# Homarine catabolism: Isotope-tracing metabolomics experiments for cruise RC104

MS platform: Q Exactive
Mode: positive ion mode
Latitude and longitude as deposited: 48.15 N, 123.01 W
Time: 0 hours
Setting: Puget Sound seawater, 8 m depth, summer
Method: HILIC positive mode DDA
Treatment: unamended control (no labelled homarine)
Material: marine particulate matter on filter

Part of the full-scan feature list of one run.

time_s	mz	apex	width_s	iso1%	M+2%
1351	102.0553	6.4e3	14	-	-
1352	175.9899	8.7e3	19	-	-
1352	179.0636	6.5e3	15	-	-
1354	359.1381	7.8e3	10	-	-
1355	123.1122	1.0e4	18	-	-
1355	111.5410	7.2e3	12	-	-
1355	73.0402	6.4e3	15	-	-
1358	145.1082	1.3e4	65	-	-
1358	87.0558	9.4e3	22	-	-
1358	105.0742	8.6e3	12	-	-
1358	73.0779	7.7e3	9	-	-
1358	327.9434	7.0e3	26	-	-
1358	308.9902	6.8e3	11	-	-
1358	117.1024	6.6e3	32	-	-
1359	243.2065	6.7e3	14	-	-
1361	239.9846	3.5e4	337	-	-
1362	141.0220	7.9e3	11	-	-
1362	286.9851	6.6e3	31	-	-
1363	214.9020	7.4e3	12	-	-
1365	183.0806	7.2e3	54	-	-
1365	118.1227	7.0e3	54	-	-
1366	175.9898	8.4e3	10	-	-
1366	181.1626	8.2e3	57	-	-
1366	102.0665	8.1e3	15	-	-
1366	88.0891	7.7e3	29	-	-
1366	109.0763	7.1e3	15	-	-
1366	144.0428	7.0e3	17	-	-
1366	73.0777	6.8e3	8	-	-
1366	324.9675	6.4e3	26	-	-
1368	201.0299	1.4e4	75	-	-
1368	125.1074	9.5e3	83	-	-
1368	244.1904	9.0e3	12	-	-
1368	241.0097	7.3e3	12	-	-
1369	439.9936	1.2e4	23	-	-
1369	179.0538	9.5e3	62	-	-
1369	214.9711	7.1e3	13	-	-
1370	198.0090	3.4e4	19	-	-
1370	558.9172	1.2e4	67	-	-
1370	74.0328	1.1e4	15	-	-
1370	123.0654	1.1e4	41	-	-
1370	418.9513	9.9e3	17	-	-
1370	184.0373	9.6e3	101	-	-
1370	122.0714	8.0e3	13	-	-
1372	137.0559	1.1e4	40	-	-
1372	197.0167	1.0e4	19	-	-
1372	201.0011	9.5e3	28	-	-
1372	199.9959	8.7e3	77	-	-
1372	208.9667	7.4e3	7	-	-
1372	273.9393	7.2e3	22	-	-
1372	169.0470	7.1e3	13	-	-
1373	156.9825	2.8e4	36	-	-
1373	279.1587	1.4e4	44	-	-
1373	226.1799	1.1e4	14	-	-
1373	123.0157	9.1e3	19	-	-
1373	103.5512	8.8e3	18	-	-
1373	649.8814	7.9e3	17	-	-
1373	468.9047	6.8e3	11	-	-
1373	354.9774	6.4e3	23	-	-
1374	115.5573	1.2e4	58	-	-
1374	260.9971	8.3e3	44	-	-
1374	180.9974	7.2e3	14	-	-
1374	146.0810	6.5e3	10	-	-
1376	502.9139	1.3e4	50	-	-
1376	106.0378	1.2e4	25	-	-
1376	153.0505	9.6e3	77	-	-
1376	174.9931	8.6e3	21	-	-
1376	452.9269	6.6e3	11	-	-
1377	123.3941	1.4e4	22	-	-
1377	255.9621	1.3e4	16	-	-
1377	219.9706	9.9e3	53	-	-
1377	178.0139	8.7e3	13	-	-
1379	142.0478	2.2e4	25	-	-
1379	499.9508	8.3e3	11	-	-
1379	187.1263	7.3e3	16	-	-
1380	226.0529	7.7e3	8	-	-
1380	252.1438	7.7e3	16	-	-
1382	352.9797	1.7e4	68	-	-
1382	102.0552	9.0e3	11	-	-
1382	543.9408	8.8e3	34	-	-
1382	214.9016	7.3e3	9	-	-
1382	305.9613	7.1e3	8	-	-
1383	438.9974	1.2e4	33	-	-
1383	415.9811	1.2e4	32	-	-
1383	223.0500	1.2e4	66	-	-
1383	186.0541	1.1e4	9	-	-
1383	178.0229	1.0e4	11	-	-
1383	93.0452	9.8e3	6	-	-
1383	111.5410	8.5e3	22	-	-
1384	126.0204	8.7e3	22	-	-
1384	199.0125	8.0e3	22	-	-
1384	122.9686	7.8e3	18	-	-
1384	184.0316	7.3e3	8	-	-
1385	145.0187	1.2e4	55	-	-
1385	166.0732	1.2e4	45	-	-
1385	175.0534	8.3e3	11	-	-
1387	144.1381	3.0e4	112	-	-
1387	436.3416	2.5e4	6	-	-
1387	519.8884	1.1e4	26	-	-
1387	117.1388	9.0e3	54	-	-
1387	89.0602	8.9e3	25	-	-
